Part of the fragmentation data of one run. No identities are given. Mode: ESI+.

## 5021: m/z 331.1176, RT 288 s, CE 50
MAJOR (>10%): 128.111; 110.961; 184.036; 78.062; 54.952; 229.898

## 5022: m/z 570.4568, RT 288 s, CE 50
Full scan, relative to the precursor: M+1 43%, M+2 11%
MAJOR (>10%): 89.060; 99.908; 82.981

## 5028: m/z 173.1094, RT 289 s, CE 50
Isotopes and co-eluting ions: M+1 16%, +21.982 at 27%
MAJOR (>10%): 127.105; 126.101; 173.109; 109.075

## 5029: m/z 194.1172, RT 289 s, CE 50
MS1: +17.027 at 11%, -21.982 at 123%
MAJOR (>10%): 135.044; 194.118; 58.065; 107.050

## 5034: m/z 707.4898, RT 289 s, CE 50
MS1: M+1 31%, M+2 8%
MAJOR (>10%): 177.213; 286.274; 438.318; 184.107

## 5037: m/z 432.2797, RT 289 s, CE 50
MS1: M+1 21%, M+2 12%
MAJOR (>10%): 60.188; 162.893; 267.989; 50.639; 52.312; 252.570; 66.017

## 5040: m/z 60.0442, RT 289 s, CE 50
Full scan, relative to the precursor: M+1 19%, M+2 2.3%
MINOR (<10%): 42.034
MAJOR (>10%): 60.044; 43.018

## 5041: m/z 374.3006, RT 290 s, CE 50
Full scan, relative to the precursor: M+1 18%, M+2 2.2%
MAJOR (>10%): 118.119; 52.985; 69.863; 145.394; 58.944

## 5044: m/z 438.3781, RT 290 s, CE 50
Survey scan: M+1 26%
MAJOR (>10%): 401.280; 332.829; 57.952; 368.015; 75.897

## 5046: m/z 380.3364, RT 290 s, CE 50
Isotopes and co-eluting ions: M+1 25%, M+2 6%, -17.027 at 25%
MAJOR (>10%): 322.859; 348.126; 136.108; 53.999

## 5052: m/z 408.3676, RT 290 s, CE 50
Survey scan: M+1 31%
MAJOR (>10%): 228.439; 164.023; 182.987; 363.490; 113.451; 87.135; 351.224; 91.322

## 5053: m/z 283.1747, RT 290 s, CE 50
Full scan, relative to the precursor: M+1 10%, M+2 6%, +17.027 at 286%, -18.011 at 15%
MAJOR (>10%): 89.060; 94.015; 84.081; 160.974

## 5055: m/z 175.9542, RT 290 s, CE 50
MAJOR (>10%): 88.579; 142.626; 61.429; 96.477; 101.171; 47.755; 69.116; 71.714; 58.366

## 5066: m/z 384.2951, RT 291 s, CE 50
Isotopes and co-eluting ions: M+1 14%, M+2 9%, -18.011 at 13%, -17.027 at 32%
MAJOR (>10%): 59.049; 293.568

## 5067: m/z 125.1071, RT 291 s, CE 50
MAJOR (>10%): 125.108; 66.037

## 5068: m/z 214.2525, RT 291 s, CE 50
MAJOR (>10%): 214.253; 178.266; 65.608; 130.451; 104.491

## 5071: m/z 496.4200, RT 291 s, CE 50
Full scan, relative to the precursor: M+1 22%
MAJOR (>10%): 378.757; 454.768; 365.287; 102.911; 409.137; 101.943; 266.271; 91.020; 165.184; 95.994; 218.766; 79.046; 315.377; 131.898; 250.185; 86.085; 79.922; 145.176; 417.503; 429.866; 188.236; 286.954; 298.315; 58.994; 190.976; 240.865; 74.080; 489.372

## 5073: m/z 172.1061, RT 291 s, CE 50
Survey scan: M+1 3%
MINOR (<10%): 109.074; 172.106; 137.069; 113.069
MAJOR (>10%): 126.101

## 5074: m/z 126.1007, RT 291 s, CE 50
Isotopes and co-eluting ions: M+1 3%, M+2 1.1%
MINOR (<10%): 99.090; 97.074; 88.931
MAJOR (>10%): 126.101; 109.074

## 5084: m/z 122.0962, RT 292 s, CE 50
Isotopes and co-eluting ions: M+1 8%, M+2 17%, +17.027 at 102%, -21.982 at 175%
MINOR (<10%): 82.227; 76.645; 113.849; 49.517; 72.565
MAJOR (>10%): 122.096

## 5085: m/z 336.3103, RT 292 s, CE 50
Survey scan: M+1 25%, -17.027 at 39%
MAJOR (>10%): 178.708; 64.899; 67.688; 86.172; 63.805; 193.828; 142.805; 64.769

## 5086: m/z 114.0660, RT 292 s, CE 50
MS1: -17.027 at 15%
MAJOR (>10%): 44.050; 114.066

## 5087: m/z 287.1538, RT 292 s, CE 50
MAJOR (>10%): 180.080; 177.068; 97.005; 99.080; 82.906; 125.146

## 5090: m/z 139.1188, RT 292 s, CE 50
MINOR (<10%): 139.121; 46.064; 121.040
MAJOR (>10%): 92.110; 47.053

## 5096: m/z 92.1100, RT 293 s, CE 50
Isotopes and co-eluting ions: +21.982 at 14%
MAJOR (>10%): 47.053; 92.110; 46.064; 45.810; 41.364; 43.644

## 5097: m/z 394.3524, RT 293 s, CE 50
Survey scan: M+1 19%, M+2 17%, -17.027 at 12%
MAJOR (>10%): 394.347; 94.665; 112.421; 94.232; 66.116; 88.783; 73.497; 265.698; 64.925; 51.794

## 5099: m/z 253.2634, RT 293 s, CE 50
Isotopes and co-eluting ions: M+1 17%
MAJOR (>10%): 253.264; 245.359; 96.286; 100.823; 71.634; 57.147; 99.281; 64.864

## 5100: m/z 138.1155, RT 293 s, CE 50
MAJOR (>10%): 91.107; 92.110; 102.493; 94.819; 132.670

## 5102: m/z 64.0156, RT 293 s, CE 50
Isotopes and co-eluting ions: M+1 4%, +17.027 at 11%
MAJOR (>10%): 53.553; 47.569; 51.629; 45.084; 61.370; 49.938; 43.788; 56.735; 56.023; 43.441; 41.238; 45.791; 52.627; 52.998; 45.106; 47.421; 48.613; 57.889; 51.460; 45.970; 46.969

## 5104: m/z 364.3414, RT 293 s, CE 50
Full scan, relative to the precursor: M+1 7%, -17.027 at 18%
MAJOR (>10%): 110.377; 78.792; 71.662; 59.781

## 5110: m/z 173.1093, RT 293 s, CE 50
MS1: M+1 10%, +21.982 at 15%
MAJOR (>10%): 127.105; 126.101; 110.078; 57.290; 49.136; 48.621; 40.268; 47.270

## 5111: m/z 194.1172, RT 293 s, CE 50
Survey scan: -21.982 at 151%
MAJOR (>10%): 135.043; 194.118; 58.065; 107.049; 187.097

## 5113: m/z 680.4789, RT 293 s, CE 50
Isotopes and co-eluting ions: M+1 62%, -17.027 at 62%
MAJOR (>10%): 188.822; 193.936; 79.069; 85.968

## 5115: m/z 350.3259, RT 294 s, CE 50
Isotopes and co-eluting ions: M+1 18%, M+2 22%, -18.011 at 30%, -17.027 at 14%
MAJOR (>10%): 98.494; 312.724; 261.964

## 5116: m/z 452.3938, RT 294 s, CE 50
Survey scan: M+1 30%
MAJOR (>10%): 89.060; 157.044; 202.728; 421.141

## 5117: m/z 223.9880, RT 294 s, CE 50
MAJOR (>10%): 135.301; 185.115; 154.374; 96.334; 147.427; 91.967

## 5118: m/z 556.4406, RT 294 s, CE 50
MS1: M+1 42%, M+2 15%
MAJOR (>10%): 343.205; 349.432; 135.042; 104.049; 320.907; 200.055

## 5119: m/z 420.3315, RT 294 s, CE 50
MAJOR (>10%): 129.915; 198.390; 51.707; 247.241; 72.156; 54.313; 54.865; 182.209; 128.723

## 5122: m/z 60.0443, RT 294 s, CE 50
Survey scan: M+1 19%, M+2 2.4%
MINOR (<10%): 42.034
MAJOR (>10%): 60.044; 43.018

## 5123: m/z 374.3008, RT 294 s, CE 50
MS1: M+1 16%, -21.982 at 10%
MAJOR (>10%): 202.856; 307.165; 233.146; 356.319

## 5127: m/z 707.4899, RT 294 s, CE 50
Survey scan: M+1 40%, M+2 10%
MAJOR (>10%): 144.121; 293.666; 356.111; 226.632; 161.282; 298.398; 174.434; 82.343

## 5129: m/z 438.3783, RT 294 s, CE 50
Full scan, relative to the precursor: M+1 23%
MAJOR (>10%): 89.060; 422.556; 69.899; 233.514

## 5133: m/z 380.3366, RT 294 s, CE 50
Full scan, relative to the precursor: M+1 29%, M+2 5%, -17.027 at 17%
MAJOR (>10%): 183.310; 103.885; 72.199; 143.701; 97.455; 50.299; 141.679

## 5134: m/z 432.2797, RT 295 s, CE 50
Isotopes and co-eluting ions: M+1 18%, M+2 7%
MAJOR (>10%): 299.728; 65.937; 215.990; 66.999; 217.183

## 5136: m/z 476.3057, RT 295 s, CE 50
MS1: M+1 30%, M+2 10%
MAJOR (>10%): 135.809; 240.432; 95.043; 61.878; 52.646; 246.649; 158.594; 66.056; 55.400; 178.371

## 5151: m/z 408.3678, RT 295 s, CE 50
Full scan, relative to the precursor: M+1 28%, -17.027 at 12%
MAJOR (>10%): 122.424; 122.546; 281.015; 220.356

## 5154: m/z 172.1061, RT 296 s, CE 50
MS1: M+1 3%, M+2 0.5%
MINOR (<10%): 172.106; 113.069; 137.069; 99.090
MAJOR (>10%): 126.101; 109.074

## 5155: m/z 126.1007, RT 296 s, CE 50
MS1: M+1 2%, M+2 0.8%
MINOR (<10%): 99.090; 97.074
MAJOR (>10%): 126.101; 109.074

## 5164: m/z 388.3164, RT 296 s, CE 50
MAJOR (>10%): 89.060; 64.577; 302.442; 158.602; 99.745; 167.329; 77.136

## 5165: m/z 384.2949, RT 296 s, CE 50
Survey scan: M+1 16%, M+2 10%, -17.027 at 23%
MAJOR (>10%): 59.049; 363.033; 285.113; 341.650

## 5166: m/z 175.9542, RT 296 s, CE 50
MAJOR (>10%): 101.762; 62.123; 128.769

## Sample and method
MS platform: Thermo Orbitrap Exploris 240
Run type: blank
Data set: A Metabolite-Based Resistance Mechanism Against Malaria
